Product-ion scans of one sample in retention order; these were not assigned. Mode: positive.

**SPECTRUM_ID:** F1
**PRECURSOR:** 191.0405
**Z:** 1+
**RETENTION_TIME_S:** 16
• 191.040 = 100
• 173.030 = 20
• 62.982 = 4
• 80.948 = 1

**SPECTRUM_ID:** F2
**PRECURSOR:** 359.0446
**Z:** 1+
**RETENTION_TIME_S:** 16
• 359.044 = 100
• 269.049 = 45
• 199.991 = 16
• 287.059 = 15
• 204.025 = 12
• 301.039 = 10
• 132.003 = 7
• 255.033 = 7
• 257.049 = 6
• 62.982 = 6
• 138.053 = 4
• 315.054 = 4
• 134.019 = 4
• 146.019 = 4
• 96.922 = 3
• 226.006 = 3
• 160.035 = 2
• 189.061 = 2
• 271.064 = 2
• 283.028 = 1
• 80.948 = 1
• 313.039 = 1
• 175.046 = 1
• 178.009 = 1
• 243.033 = 1
• 341.033 = 1
• 241.017 = 1
• 112.896 = 1

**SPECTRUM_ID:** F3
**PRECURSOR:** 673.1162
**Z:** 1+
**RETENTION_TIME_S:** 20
• 337.062 = 100
• 315.080 = 67
• 381.026 = 38
• 204.024 = 10
• 199.990 = 5
• 203.077 = 5
• 673.121 = 4
• 96.922 = 3
• 80.948 = 3
• 279.059 = 3
• 359.043 = 2
• 233.051 = 2
• 257.074 = 2
• 523.829 = 2
• 353.032 = 2
• 285.297 = 2
• 402.276 = 2
• 569.665 = 2
• 514.355 = 2
• 132.868 = 2
• 358.022 = 2

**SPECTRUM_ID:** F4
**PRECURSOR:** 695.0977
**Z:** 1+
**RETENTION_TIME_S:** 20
• 359.044 = 100
• 337.063 = 54
• 269.049 = 22
• 403.008 = 20
• 315.082 = 16
• 287.060 = 15
• 204.025 = 14
• 199.992 = 12
• 91.865 = 11
• 203.078 = 8
• 138.053 = 7
• 344.179 = 7
• 279.058 = 7
• 364.305 = 7
• 137.975 = 6

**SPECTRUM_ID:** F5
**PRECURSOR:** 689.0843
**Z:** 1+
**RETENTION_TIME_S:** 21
• 315.080 = 100
• 353.035 = 21
• 396.994 = 10
• 182.044 = 5
• 257.076 = 3
• 509.256 = 3
• 251.979 = 2
• 79.984 = 2
• 66.088 = 2
• 64.917 = 2

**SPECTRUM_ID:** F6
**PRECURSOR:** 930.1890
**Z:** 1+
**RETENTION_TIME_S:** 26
• 160.060 = 100
• 293.098 = 85
• 132.065 = 19
• 745.427 = 6
• 409.092 = 6
• 317.708 = 5
• 151.987 = 5

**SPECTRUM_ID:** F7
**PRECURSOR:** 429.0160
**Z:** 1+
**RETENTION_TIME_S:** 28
• 331.045 = 100
• 287.055 = 44
• 243.066 = 28
• 305.066 = 20
• 225.055 = 16
• 269.045 = 11
• 199.076 = 6
• 261.074 = 6
• 217.087 = 6
• 201.055 = 5
• 255.949 = 4
• 389.180 = 4
• 209.841 = 4
• 172.793 = 4
• 141.002 = 4
• 142.083 = 3
• 362.824 = 3
• 50.984 = 3

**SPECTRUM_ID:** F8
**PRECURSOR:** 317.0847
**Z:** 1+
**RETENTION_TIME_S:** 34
• 317.086 = 100
• 289.061 = 18
• 231.056 = 10
• 182.042 = 5
• 259.080 = 3
• 184.047 = 2
• 183.046 = 2
• 311.077 = 1
• 175.980 = 1
• 109.964 = 1
• 88.086 = 1

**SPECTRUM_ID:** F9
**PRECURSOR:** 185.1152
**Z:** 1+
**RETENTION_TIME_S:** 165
• 185.115 = 100
• 84.960 = 66
• 162.008 = 16
• 102.970 = 14
• 143.997 = 14
• 179.059 = 7
• 153.013 = 6
• 80.066 = 6

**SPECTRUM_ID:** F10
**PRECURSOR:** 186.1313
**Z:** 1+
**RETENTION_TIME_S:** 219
• 163.115 = 100
• 93.037 = 52
• 79.021 = 50
• 95.016 = 34
• 61.011 = 27
• 145.105 = 21
• 75.026 = 18
• 175.032 = 14
• 107.052 = 12
• 81.001 = 11
• 77.006 = 10
• 84.960 = 10
• 62.990 = 9
• 121.068 = 9
• 139.040 = 7
• 181.125 = 5
• 74.097 = 5
• 138.969 = 5
• 75.893 = 4
• 57.074 = 4

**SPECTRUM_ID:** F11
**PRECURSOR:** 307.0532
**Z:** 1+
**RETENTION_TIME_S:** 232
• 307.053 = 100
• 263.065 = 24
• 222.888 = 7
• 97.875 = 6

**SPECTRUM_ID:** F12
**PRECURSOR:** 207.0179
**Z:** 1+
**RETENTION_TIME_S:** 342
• 115.964 = 100
• 133.975 = 46
• 184.002 = 19
• 165.991 = 8
• 156.991 = 5
• 116.972 = 5
• 142.975 = 2
• 138.980 = 2
• 84.946 = 1
• 74.938 = 1

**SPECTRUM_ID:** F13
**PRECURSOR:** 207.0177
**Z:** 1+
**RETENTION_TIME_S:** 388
• 115.964 = 100
• 133.975 = 43
• 184.002 = 19
• 165.991 = 9
• 156.991 = 6
• 116.972 = 5
• 138.980 = 2
• 142.975 = 2
• 84.946 = 1

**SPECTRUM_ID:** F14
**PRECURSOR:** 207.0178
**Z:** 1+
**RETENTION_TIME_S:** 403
• 115.964 = 100
• 133.975 = 43
• 184.002 = 18
• 165.991 = 8
• 156.991 = 6
• 116.972 = 5
• 138.980 = 2
• 142.975 = 1

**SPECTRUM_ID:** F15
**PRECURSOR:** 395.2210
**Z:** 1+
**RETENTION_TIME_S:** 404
• 331.178 = 100
• 189.006 = 70
• 174.990 = 70
• 349.188 = 63
• 173.011 = 52
• 177.006 = 47
• 158.995 = 30
• 313.168 = 29
• 116.972 = 27
• 367.199 = 24
• 187.026 = 22
• 203.022 = 22
• 145.016 = 22
• 131.000 = 22
• 191.021 = 21
• 116.985 = 19
• 185.011 = 19
• 209.084 = 17
• 170.995 = 17
• 181.053 = 14
• 199.027 = 13
• 167.037 = 12
• 195.068 = 12
• 157.016 = 11
• 143.000 = 9
• 171.032 = 9
• 169.053 = 8
• 213.042 = 7

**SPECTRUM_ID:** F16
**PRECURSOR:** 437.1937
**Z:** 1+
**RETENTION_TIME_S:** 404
• 437.193 = 100
• 332.181 = 13
• 331.178 = 12
• 350.192 = 8
• 174.990 = 8
• 301.212 = 8
• 349.188 = 7
• 189.006 = 7
• 173.011 = 6
• 177.006 = 6
• 271.986 = 4
• 80.926 = 4
• 179.873 = 4
• 185.062 = 4

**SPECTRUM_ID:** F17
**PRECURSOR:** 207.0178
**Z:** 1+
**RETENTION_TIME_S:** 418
• 115.964 = 100
• 133.975 = 44
• 184.002 = 20
• 165.991 = 8
• 156.991 = 5
• 116.972 = 5
• 138.980 = 1
• 142.975 = 1
• 124.087 = 1

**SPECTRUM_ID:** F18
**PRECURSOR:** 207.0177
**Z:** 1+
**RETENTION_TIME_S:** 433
• 115.964 = 100
• 133.975 = 45
• 184.002 = 19
• 165.991 = 8
• 156.991 = 5
• 116.972 = 4
• 124.087 = 3
• 138.980 = 2
• 142.975 = 2
• 84.946 = 1
• 165.114 = 1
• 102.956 = 1

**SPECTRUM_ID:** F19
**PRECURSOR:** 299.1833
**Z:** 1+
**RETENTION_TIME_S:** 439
• 299.183 = 100
• 253.177 = 9
• 216.075 = 8
• 50.920 = 7
• 172.853 = 7

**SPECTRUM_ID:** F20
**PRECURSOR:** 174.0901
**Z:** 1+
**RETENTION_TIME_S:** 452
• 174.090 = 100
• 133.064 = 64
• 92.037 = 31
• 111.056 = 9
• 147.067 = 7
• 106.053 = 7
• 135.880 = 5

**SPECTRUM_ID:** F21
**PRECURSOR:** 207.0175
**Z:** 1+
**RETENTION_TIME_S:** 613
• 115.964 = 100
• 133.975 = 43
• 184.002 = 18
• 165.991 = 9
• 116.972 = 5
• 156.991 = 5
• 165.114 = 3
• 124.087 = 3
• 148.087 = 2
• 138.980 = 2
• 142.975 = 2
• 83.061 = 1
• 84.946 = 1

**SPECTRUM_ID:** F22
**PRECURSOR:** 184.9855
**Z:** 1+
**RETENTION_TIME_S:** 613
• 120.965 = 100
• 143.981 = 41
• 117.980 = 27
• 116.972 = 16
• 114.956 = 15
• 132.967 = 13
• 161.970 = 11
• 115.964 = 9
• 133.975 = 6
• 152.955 = 6
• 69.070 = 5
• 142.159 = 5
• 102.954 = 5
• 139.988 = 5
• 61.928 = 3
• 74.938 = 3
• 112.076 = 2
• 60.045 = 2
• 83.086 = 2
• 125.132 = 2
• 123.116 = 2
• 175.972 = 2
• 179.980 = 2
• 150.978 = 2
• 119.968 = 1
• 143.163 = 1
• 98.961 = 1
• 140.995 = 1

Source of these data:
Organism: Homo sapiens
MS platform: Q Exactive
Material: feces
Treatment: Rox diet
Clinical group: rheumatoid arthritis
Title: Pilot Data - Human Rheumatoid arthritis
